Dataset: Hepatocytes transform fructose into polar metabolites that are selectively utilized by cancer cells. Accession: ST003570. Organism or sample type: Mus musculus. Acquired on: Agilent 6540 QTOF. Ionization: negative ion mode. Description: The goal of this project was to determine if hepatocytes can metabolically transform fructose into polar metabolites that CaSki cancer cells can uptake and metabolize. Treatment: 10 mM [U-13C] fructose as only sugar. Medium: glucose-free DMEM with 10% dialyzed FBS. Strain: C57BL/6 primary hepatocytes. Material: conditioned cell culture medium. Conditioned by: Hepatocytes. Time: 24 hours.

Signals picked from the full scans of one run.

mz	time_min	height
87.009	11.33	6.8e2
294.177	11.34	7.0e2
130.999	11.34	5.8e2
77.004	11.34	5.7e2
78.963	11.36	5.6e2
792.067	11.38	5.6e2
147.032	11.39	8.7e2
372.976	11.39	8.0e2
106.003	11.39	6.3e2
295.993	11.39	5.8e2
222.988	11.41	6.1e2
392.880	11.43	1.2e3
60.012	11.43	5.9e2
118.999	11.44	1.4e3
256.239	11.44	5.8e2
488.967	11.46	9.1e2
178.946	11.46	6.3e2
394.888	11.46	5.8e2
149.009	11.48	1.8e3
177.006	11.49	1.9e3
210.979	11.49	1.4e3
150.998	11.49	1.3e3
154.971	11.49	1.0e3
95.064	11.49	6.6e2
60.994	11.51	1.4e3
180.991	11.51	8.9e2
111.010	11.51	8.9e2
158.992	11.51	7.7e2
200.960	11.51	7.5e2
280.984	11.53	1.2e3
173.010	11.53	1.1e3
215.052	11.53	1.0e3
282.986	11.53	8.3e2
264.958	11.53	8.1e2
372.971	11.53	8.0e2
95.060	11.53	6.2e2
257.941	11.53	5.8e2
158.010	11.53	5.6e2
328.907	11.54	1.7e3
140.982	11.54	1.3e3
